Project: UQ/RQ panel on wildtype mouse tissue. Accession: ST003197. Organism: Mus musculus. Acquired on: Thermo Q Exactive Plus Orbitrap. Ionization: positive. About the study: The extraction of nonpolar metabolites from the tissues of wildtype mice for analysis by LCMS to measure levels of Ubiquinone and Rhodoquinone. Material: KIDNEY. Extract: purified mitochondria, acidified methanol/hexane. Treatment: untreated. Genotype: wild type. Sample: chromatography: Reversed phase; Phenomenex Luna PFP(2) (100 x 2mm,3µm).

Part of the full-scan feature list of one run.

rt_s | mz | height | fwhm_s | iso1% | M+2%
585 | 840.447 | 6.0e4 | 0 | - | -
585 | 856.977 | 5.3e4 | 1 | - | -
585 | 862.980 | 4.2e4 | 1 | - | -
585 | 650.365 | 3.3e4 | 5 | - | -
585 | 799.670 | 6.2e4 | 2 | - | -
585 | 701.559 | 5.1e4 | 10 | - | -
585 | 606.373 | 4.9e4 | 2 | - | -
585 | 884.453 | 1.1e5 | 0 | - | -
585 | 848.618 | 5.0e4 | 2 | - | -
585 | 707.543 | 4.3e4 | 13 | - | -
585 | 859.979 | 3.9e4 | 1 | - | -
585 | 715.511 | 3.2e4 | 3 | - | -
586 | 947.505 | 8.7e4 | 3 | - | -
586 | 915.456 | 6.7e4 | 1 | - | -
586 | 927.514 | 6.6e4 | 1 | - | -
586 | 815.016 | 4.1e4 | 3 | - | -
586 | 827.490 | 7.2e4 | 1 | - | -
586 | 718.571 | 5.6e4 | 1 | - | -
586 | 852.991 | 5.3e4 | 2 | - | -
586 | 919.495 | 4.5e4 | 1 | - | -
586 | 875.480 | 1.2e5 | 7 | - | -
586 | 890.449 | 9.4e4 | 0 | - | -
586 | 610.329 | 6.9e4 | 1 | - | -
586 | 843.451 | 6.6e4 | 2 | - | -
586 | 680.382 | 3.2e4 | 6 | - | -
586 | 706.538 | 9.0e4 | 19 | - | -
586 | 771.594 | 8.6e4 | 3 | - | -
586 | 920.487 | 4.8e4 | 2 | - | -
586 | 817.012 | 4.6e4 | 1 | - | -
586 | 868.996 | 4.2e4 | 1 | - | -
586 | 857.982 | 4.0e4 | 1 | - | -
586 | 902.455 | 7.1e4 | 2 | 79 | -
586 | 926.510 | 6.4e4 | 0 | - | -
586 | 806.985 | 4.9e4 | 2 | - | -
586 | 799.539 | 4.8e4 | 5 | - | -
586 | 814.019 | 4.3e4 | 1 | - | -
586 | 740.742 | 4.2e4 | 1 | - | -
586 | 935.525 | 3.9e4 | 1 | - | -
586 | 771.998 | 3.4e4 | 1 | - | -
586 | 624.350 | 6.0e4 | 6 | - | -
586 | 802.459 | 6.7e4 | 1 | - | -
586 | 840.439 | 6.0e4 | 1 | - | -
587 | 874.482 | 1.2e5 | 7 | - | -
587 | 907.466 | 8.7e4 | 1 | - | -
587 | 610.335 | 7.0e4 | 5 | 41 | -
587 | 718.560 | 4.5e4 | 7 | - | -
587 | 793.998 | 4.0e4 | 1 | - | -
587 | 830.577 | 1.2e5 | 4 | - | -
587 | 817.711 | 8.2e4 | 5 | - | -
587 | 921.491 | 6.9e4 | 9 | 76 | 82
587 | 755.567 | 5.2e4 | 8 | - | -
587 | 848.452 | 1.3e5 | 2 | - | -
587 | 905.464 | 7.1e4 | 1 | - | -
587 | 917.457 | 6.6e4 | 3 | - | -
587 | 915.433 | 6.3e4 | 1 | - | -
587 | 978.466 | 3.7e4 | 1 | - | -
587 | 878.487 | 5.0e4 | 2 | - | -
587 | 803.479 | 4.3e4 | 1 | - | -
587 | 816.018 | 3.7e4 | 1 | - | -
587 | 797.597 | 1.2e5 | 10 | - | -
587 | 906.462 | 9.0e4 | 2 | - | -
587 | 949.522 | 6.3e4 | 5 | - | -
587 | 903.445 | 5.0e4 | 2 | - | -
587 | 914.452 | 4.9e4 | 1 | - | -
587 | 877.540 | 6.1e4 | 1 | - | -
587 | 798.562 | 6.1e4 | 3 | - | -
587 | 918.488 | 4.4e4 | 2 | - | -
587 | 936.504 | 3.7e4 | 1 | - | -
588 | 871.448 | 8.0e4 | 1 | 74 | -
588 | 856.576 | 7.0e4 | 9 | 45 | -
588 | 969.492 | 7.0e4 | 6 | - | -
588 | 881.503 | 8.5e4 | 3 | - | -
588 | 926.510 | 6.5e4 | 1 | - | -
588 | 970.473 | 4.0e4 | 1 | - | -
588 | 927.532 | 7.0e4 | 2 | - | -
588 | 825.475 | 5.6e4 | 2 | - | -
588 | 932.461 | 4.6e4 | 1 | - | -
588 | 831.435 | 4.2e4 | 1 | - | -
588 | 879.515 | 3.8e4 | 1 | - | -
588 | 822.634 | 9.3e4 | 10 | - | -
588 | 947.502 | 6.5e4 | 2 | - | -
588 | 930.597 | 4.1e4 | 1 | - | -
588 | 890.597 | 7.7e4 | 1 | - | -
588 | 922.491 | 5.5e4 | 2 | - | -
588 | 947.515 | 4.8e4 | 1 | - | -
588 | 977.431 | 4.2e4 | 1 | - | -
588 | 990.450 | 3.8e4 | 1 | - | -
589 | 844.455 | 6.2e4 | 1 | - | -
589 | 989.411 | 4.8e4 | 1 | - | -
589 | 871.468 | 4.3e4 | 1 | - | -
589 | 802.464 | 4.1e4 | 1 | - | -
589 | 886.534 | 7.1e4 | 2 | - | -
589 | 853.476 | 5.1e4 | 1 | - | -
589 | 985.450 | 4.5e4 | 4 | - | -
589 | 848.622 | 4.0e4 | 2 | - | -
589 | 954.470 | 3.8e4 | 2 | - | -
589 | 953.472 | 3.7e4 | 2 | - | -
589 | 840.439 | 6.1e4 | 2 | - | -
589 | 740.248 | 5.1e4 | 30 | - | -
589 | 963.465 | 4.1e4 | 2 | - | -
